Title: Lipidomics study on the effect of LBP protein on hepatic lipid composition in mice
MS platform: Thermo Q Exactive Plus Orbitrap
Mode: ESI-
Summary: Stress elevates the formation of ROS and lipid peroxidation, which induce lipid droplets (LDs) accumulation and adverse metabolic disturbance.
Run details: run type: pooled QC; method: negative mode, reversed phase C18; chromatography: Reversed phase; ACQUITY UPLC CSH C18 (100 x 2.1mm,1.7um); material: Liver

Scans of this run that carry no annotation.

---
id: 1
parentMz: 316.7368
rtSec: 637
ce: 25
mz: [250.189, 316.737]
intensity: [1, 100]

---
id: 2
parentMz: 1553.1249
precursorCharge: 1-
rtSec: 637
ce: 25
mz: [140.010, 229.795, 259.241, 281.247, 283.262, 303.231, 304.234, 480.307, 766.534, 767.535]
intensity: [3, 3, 6, 6, 33, 100, 5, 8, 44, 5]

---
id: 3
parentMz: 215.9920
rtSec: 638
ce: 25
mz: [144.007, 215.992]
intensity: [2, 100]

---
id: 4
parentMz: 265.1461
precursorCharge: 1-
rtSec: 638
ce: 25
mz: [96.958, 265.146]
intensity: [6, 100]

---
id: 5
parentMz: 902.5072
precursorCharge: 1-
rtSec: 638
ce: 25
mz: [104.000, 110.852, 112.984, 135.876, 240.276, 283.262, 286.048, 303.231, 480.305, 570.204, 766.535, 834.516, 856.503]
intensity: [4, 4, 11, 5, 4, 32, 4, 100, 11, 8, 88, 10, 7]

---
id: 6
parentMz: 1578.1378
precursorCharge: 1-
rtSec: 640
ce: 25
mz: [79.869, 101.230, 137.584, 148.737, 197.378, 229.970, 259.241, 283.262, 301.556, 303.231, 305.242, 306.246, 480.310, 766.536, 1202.327]
intensity: [3, 4, 4, 3, 4, 4, 7, 42, 10, 100, 4, 4, 8, 63, 4]

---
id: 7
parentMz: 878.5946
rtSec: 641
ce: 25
mz: [110.936, 279.231, 283.265, 313.809, 327.229, 341.996, 471.402, 742.529, 818.563, 878.597]
intensity: [6, 42, 30, 4, 25, 5, 5, 24, 19, 100]

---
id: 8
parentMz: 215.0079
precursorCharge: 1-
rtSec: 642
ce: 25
mz: [214.959, 215.008]
intensity: [1, 100]

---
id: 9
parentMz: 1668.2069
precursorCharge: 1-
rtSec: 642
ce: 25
mz: [283.262, 305.246, 508.338, 796.582, 797.586]
intensity: [33, 100, 6, 74, 4]

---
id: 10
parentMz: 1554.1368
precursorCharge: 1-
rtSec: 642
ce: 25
mz: [279.231, 283.262, 301.541, 480.304, 742.535]
intensity: [100, 36, 4, 5, 49]

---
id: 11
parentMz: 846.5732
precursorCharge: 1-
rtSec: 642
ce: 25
mz: [110.928, 168.038, 279.231, 280.234, 283.262, 297.276, 305.208, 305.246, 340.077, 508.334, 588.737, 786.588, 796.582]
intensity: [5, 5, 7, 6, 35, 5, 7, 100, 4, 6, 4, 6, 41]

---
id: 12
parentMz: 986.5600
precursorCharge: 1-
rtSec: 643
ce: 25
mz: [118.966, 144.884, 146.960, 174.954, 336.417, 375.664, 477.551, 530.781]
intensity: [8, 9, 31, 100, 7, 7, 9, 8]

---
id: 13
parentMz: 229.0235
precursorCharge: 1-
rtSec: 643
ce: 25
mz: [211.133, 229.024]
intensity: [1, 100]

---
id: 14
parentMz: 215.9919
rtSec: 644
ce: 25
mz: [144.007, 215.992]
intensity: [2, 100]

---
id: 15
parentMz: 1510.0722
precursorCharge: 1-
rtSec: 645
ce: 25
mz: [140.010, 279.231, 280.235, 283.262, 284.265, 301.545, 303.231, 480.307, 742.535, 743.540, 766.535]
intensity: [4, 100, 28, 34, 8, 5, 12, 6, 24, 23, 5]

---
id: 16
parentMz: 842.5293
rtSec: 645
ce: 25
mz: [96.958, 222.100, 283.239, 305.248, 327.231, 446.301, 464.310, 502.219, 604.872, 774.543, 781.612, 782.614]
intensity: [17, 8, 43, 8, 100, 12, 32, 9, 9, 73, 24, 13]

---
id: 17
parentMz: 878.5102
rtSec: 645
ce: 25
mz: [126.904, 229.868, 279.231, 283.263, 327.231, 436.796, 742.534, 810.524, 818.559]
intensity: [6, 4, 100, 42, 17, 5, 83, 8, 11]

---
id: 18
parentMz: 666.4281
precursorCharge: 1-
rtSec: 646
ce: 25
mz: [126.903]
intensity: [100]

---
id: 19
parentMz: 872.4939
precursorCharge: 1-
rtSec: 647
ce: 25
mz: [112.984, 126.903, 279.231, 279.988, 283.265, 297.278, 297.998, 303.229, 304.235, 305.237, 306.237, 327.231, 409.189, 560.228, 564.260, 804.546, 811.583, 872.492]
intensity: [12, 14, 35, 6, 7, 23, 23, 9, 19, 11, 6, 23, 19, 19, 32, 21, 13, 100]

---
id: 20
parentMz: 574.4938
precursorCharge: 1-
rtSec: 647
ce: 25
mz: [98.265, 135.078, 194.972, 323.616]
intensity: [100, 79, 85, 83]

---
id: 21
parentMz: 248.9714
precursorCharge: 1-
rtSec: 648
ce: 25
mz: [112.984, 175.203, 192.182, 217.807, 248.971]
intensity: [2, 1, 1, 1, 100]

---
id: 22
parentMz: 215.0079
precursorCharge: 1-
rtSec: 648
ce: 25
mz: [215.008, 215.056, 215.127]
intensity: [100, 1, 1]

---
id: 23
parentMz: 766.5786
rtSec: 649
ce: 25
mz: [140.010, 259.241, 283.262, 303.231, 480.306]
intensity: [3, 7, 39, 100, 8]

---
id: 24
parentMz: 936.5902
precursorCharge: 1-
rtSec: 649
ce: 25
mz: [102.947, 112.984, 126.903, 135.949, 146.937, 592.116, 617.273]
intensity: [9, 100, 7, 6, 17, 7, 8]

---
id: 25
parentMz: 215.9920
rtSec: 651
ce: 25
mz: [144.007, 172.002, 215.992]
intensity: [2, 1, 100]

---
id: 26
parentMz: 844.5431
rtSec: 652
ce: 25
mz: [265.297, 269.247, 279.231, 281.247, 283.263, 293.246, 295.262, 297.278, 303.231, 307.263, 327.231, 331.262, 444.286, 462.297, 522.351, 776.556, 784.582]
intensity: [3, 16, 85, 7, 5, 17, 6, 27, 6, 46, 6, 100, 5, 9, 6, 42, 71]

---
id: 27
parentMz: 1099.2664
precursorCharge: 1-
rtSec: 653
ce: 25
mz: [91.020, 92.999, 149.008, 165.039, 223.026, 239.058, 297.046]
intensity: [37, 7, 31, 100, 100, 31, 7]

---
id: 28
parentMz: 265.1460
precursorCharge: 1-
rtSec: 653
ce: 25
mz: [96.958, 265.146]
intensity: [6, 100]

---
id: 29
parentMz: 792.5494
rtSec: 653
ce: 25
mz: [140.011, 255.231, 256.235, 257.230, 281.246, 282.250, 283.262, 285.259, 301.215, 303.231, 309.278, 311.294, 328.235, 329.246, 508.338, 731.573, 732.580, 792.549]
intensity: [10, 66, 40, 19, 39, 44, 56, 11, 100, 46, 17, 64, 10, 91, 8, 20, 77, 61]

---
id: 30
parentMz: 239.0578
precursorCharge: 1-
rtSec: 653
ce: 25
mz: [91.020, 223.026]
intensity: [3, 100]

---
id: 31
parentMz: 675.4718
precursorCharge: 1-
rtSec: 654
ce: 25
mz: [122.023, 142.012, 144.892, 144.903, 239.157, 556.533, 578.558]
intensity: [77, 89, 83, 79, 71, 100, 91]

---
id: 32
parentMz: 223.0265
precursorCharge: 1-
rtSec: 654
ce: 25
mz: [154.994, 179.106, 217.133, 223.026]
intensity: [1, 1, 1, 100]

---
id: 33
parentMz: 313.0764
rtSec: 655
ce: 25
mz: [75.007, 91.020, 93.000, 229.104, 255.231, 269.211, 295.225, 299.030]
intensity: [32, 100, 11, 5, 14, 8, 6, 5]

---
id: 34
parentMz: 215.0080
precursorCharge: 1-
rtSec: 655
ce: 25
mz: [215.008, 215.047, 215.057, 215.127]
intensity: [100, 1, 1, 1]

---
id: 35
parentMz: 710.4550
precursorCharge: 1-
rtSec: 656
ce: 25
mz: [126.903]
intensity: [100]

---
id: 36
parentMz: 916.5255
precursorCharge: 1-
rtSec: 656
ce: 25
mz: [112.984, 126.903, 130.134, 152.993, 241.010, 281.138, 297.278, 303.231, 305.246, 311.293, 494.322, 609.338, 619.942, 662.881, 780.551, 848.542]
intensity: [11, 10, 4, 4, 10, 3, 35, 100, 12, 11, 7, 5, 4, 4, 83, 9]

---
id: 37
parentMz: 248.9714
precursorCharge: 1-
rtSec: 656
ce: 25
mz: [112.984, 152.940, 180.911, 248.971]
intensity: [34, 1, 3, 100]

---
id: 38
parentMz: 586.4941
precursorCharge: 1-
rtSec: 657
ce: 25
mz: [109.066, 185.210, 233.863, 554.166, 586.487]
intensity: [12, 11, 11, 11, 100]

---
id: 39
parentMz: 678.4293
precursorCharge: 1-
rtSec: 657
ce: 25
mz: [126.903, 301.548]
intensity: [100, 6]

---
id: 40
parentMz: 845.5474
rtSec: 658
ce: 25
mz: [279.231, 280.234, 297.278, 298.281, 522.352, 784.581, 785.586]
intensity: [100, 23, 31, 8, 5, 17, 25]

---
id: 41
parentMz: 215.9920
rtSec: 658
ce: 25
mz: [144.007, 215.992]
intensity: [2, 100]

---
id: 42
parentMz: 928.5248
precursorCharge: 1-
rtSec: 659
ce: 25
mz: [112.984, 121.899, 126.903, 131.988, 137.057, 196.037, 229.853, 283.263, 285.256, 329.206, 329.247, 371.740, 436.464, 452.656, 480.307, 741.577, 792.549, 860.520]
intensity: [11, 4, 5, 5, 4, 5, 7, 45, 24, 7, 97, 4, 4, 4, 13, 4, 100, 9]

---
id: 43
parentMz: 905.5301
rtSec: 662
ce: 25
mz: [112.984, 196.035, 283.262, 284.267, 305.246, 305.286, 306.249, 329.332, 480.310, 481.309, 581.163, 624.196, 768.553, 769.555, 837.544]
intensity: [7, 5, 32, 17, 100, 4, 52, 3, 7, 4, 4, 4, 16, 79, 8]

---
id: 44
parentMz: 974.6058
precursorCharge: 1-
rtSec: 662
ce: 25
mz: [112.984, 144.886, 174.954, 283.261, 305.247, 306.249, 320.165, 770.555, 903.693]
intensity: [100, 7, 18, 6, 7, 11, 6, 14, 7]

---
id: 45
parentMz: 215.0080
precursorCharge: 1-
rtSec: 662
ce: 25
mz: [215.008, 215.057, 215.127]
intensity: [100, 1, 1]

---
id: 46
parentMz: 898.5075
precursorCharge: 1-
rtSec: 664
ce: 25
mz: [112.984, 279.989, 283.262, 297.999, 305.246, 385.726, 399.490, 435.204, 564.257, 586.246, 898.507]
intensity: [66, 8, 10, 19, 24, 8, 9, 16, 32, 10, 100]

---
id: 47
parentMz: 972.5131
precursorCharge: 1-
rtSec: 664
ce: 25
mz: [82.971, 112.984, 122.914, 229.187, 283.262, 305.247, 347.017, 768.553, 836.542]
intensity: [15, 34, 14, 16, 41, 100, 19, 83, 18]

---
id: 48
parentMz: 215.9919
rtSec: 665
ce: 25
mz: [144.007, 215.991]
intensity: [2, 100]

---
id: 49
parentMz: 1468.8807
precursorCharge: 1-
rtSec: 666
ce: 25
mz: [77.029, 158.043, 303.231, 306.080, 570.927]
intensity: [40, 55, 48, 100, 53]

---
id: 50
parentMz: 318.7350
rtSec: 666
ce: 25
mz: [318.735]
intensity: [100]

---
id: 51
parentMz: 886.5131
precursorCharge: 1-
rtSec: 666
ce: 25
mz: [112.984, 152.994, 222.999, 241.009, 259.240, 283.261, 303.231, 304.235, 419.254, 446.302, 464.310, 554.207, 581.305, 750.540, 818.524]
intensity: [5, 3, 3, 11, 4, 12, 100, 4, 3, 4, 14, 4, 3, 65, 6]

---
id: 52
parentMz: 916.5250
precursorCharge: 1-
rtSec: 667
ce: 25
mz: [112.984, 126.903, 148.862, 259.241, 297.278, 303.231, 317.202, 494.321, 584.221, 780.551, 848.534]
intensity: [5, 5, 3, 4, 33, 100, 3, 10, 5, 75, 7]

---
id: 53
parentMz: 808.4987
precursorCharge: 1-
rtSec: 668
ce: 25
mz: [75.034, 84.868, 255.231, 256.235, 257.238, 279.231, 283.262, 284.266, 285.269, 297.279, 303.231, 330.250, 589.564, 747.570, 748.578, 750.540, 808.501]
intensity: [4, 5, 100, 61, 9, 7, 42, 38, 5, 6, 49, 5, 5, 33, 23, 18, 17]

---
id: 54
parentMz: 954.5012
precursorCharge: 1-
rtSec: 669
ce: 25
mz: [112.984, 126.905, 135.056, 303.231, 344.295, 446.307, 750.541, 818.526]
intensity: [27, 7, 8, 100, 9, 10, 77, 15]

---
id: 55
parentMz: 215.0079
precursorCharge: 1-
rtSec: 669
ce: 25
mz: [214.959, 215.008]
intensity: [1, 100]

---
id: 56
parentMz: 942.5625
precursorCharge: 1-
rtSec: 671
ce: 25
mz: [112.984, 180.972]
intensity: [100, 9]

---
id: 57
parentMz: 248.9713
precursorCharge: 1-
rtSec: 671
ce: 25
mz: [107.895, 112.984, 180.910, 248.971]
intensity: [1, 15, 1, 100]

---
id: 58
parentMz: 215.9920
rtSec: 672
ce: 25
mz: [144.007, 215.992]
intensity: [2, 100]

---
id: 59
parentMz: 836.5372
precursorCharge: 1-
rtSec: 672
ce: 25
mz: [140.010, 255.232, 256.235, 281.248, 282.249, 283.262, 284.264, 304.234, 305.246, 305.286, 309.277, 310.280, 311.284, 480.307, 768.551, 775.583, 776.588]
intensity: [3, 3, 4, 6, 6, 35, 4, 4, 100, 4, 3, 4, 3, 6, 49, 3, 5]

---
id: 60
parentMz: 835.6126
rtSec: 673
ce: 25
mz: [255.231, 256.234, 257.237, 281.247, 282.249, 283.259, 284.265, 285.270, 303.231, 304.233, 309.277, 310.280, 311.284, 352.022, 767.538, 773.570, 774.588, 775.591]
intensity: [25, 26, 18, 50, 74, 58, 49, 14, 45, 32, 33, 49, 37, 7, 30, 10, 20, 100]

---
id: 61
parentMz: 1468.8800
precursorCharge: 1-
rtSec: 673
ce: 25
mz: [80.081, 87.007, 91.004, 158.043, 168.040, 256.738, 306.081, 422.155, 785.113, 785.276, 965.710, 1468.865]
intensity: [11, 31, 9, 14, 12, 12, 100, 13, 12, 10, 11, 34]

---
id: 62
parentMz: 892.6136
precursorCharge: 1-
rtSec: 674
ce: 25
mz: [82.117, 102.955, 104.952, 124.914, 684.360, 892.614]
intensity: [2, 5, 8, 3, 3, 100]

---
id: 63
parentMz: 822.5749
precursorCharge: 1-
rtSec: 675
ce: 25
mz: [168.041, 255.231, 281.246, 283.262, 309.278, 508.339, 770.626, 772.579, 797.027]
intensity: [5, 8, 100, 35, 12, 6, 10, 59, 3]

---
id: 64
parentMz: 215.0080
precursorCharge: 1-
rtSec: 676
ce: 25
mz: [215.008, 215.057]
intensity: [100, 1]

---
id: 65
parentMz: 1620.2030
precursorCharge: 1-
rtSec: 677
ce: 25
mz: [78.958, 168.041, 279.231, 281.211, 281.247, 282.249, 283.262, 508.338, 769.622, 770.621, 771.627, 772.581, 832.599]
intensity: [3, 9, 3, 4, 100, 3, 36, 6, 27, 47, 22, 77, 4]

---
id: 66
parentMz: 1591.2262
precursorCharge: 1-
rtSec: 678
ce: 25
mz: [82.622, 168.041, 281.246, 283.262, 743.603, 744.608, 772.579]
intensity: [3, 8, 9, 3, 100, 7, 8]

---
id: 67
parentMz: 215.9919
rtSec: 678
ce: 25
mz: [144.007, 215.991]
intensity: [3, 100]

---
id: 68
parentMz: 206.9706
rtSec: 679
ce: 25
mz: [118.991, 121.028, 161.045, 162.981, 164.894, 206.971]
intensity: [17, 4, 3, 100, 4, 46]

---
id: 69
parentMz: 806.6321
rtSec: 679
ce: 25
mz: [78.957, 168.040, 255.231, 281.247, 282.250, 283.262, 329.247, 508.337, 744.607, 745.609, 746.592]
intensity: [4, 12, 100, 5, 3, 62, 4, 4, 5, 12, 82]

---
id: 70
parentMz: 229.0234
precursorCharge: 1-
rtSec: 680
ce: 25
mz: [211.132, 229.024]
intensity: [1, 100]

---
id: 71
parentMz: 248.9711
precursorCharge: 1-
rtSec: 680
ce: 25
mz: [112.984, 248.971]
intensity: [1, 100]

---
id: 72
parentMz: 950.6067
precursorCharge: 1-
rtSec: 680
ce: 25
mz: [112.984, 158.187, 205.977, 274.167, 551.309, 569.780, 706.382]
intensity: [100, 3, 3, 3, 3, 3, 3]

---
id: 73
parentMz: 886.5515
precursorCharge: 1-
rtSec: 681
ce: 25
mz: [96.959, 98.954, 110.926, 198.951, 283.237, 303.232, 304.234, 305.236, 311.293, 312.296, 327.231, 396.472, 410.476, 508.335, 563.524, 818.568, 826.619, 886.549]
intensity: [29, 10, 7, 6, 29, 26, 28, 23, 66, 10, 100, 8, 7, 16, 7, 74, 8, 38]

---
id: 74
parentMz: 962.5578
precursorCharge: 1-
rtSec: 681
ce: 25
mz: [110.934, 118.965, 146.959, 174.954, 670.793]
intensity: [6, 5, 28, 100, 5]
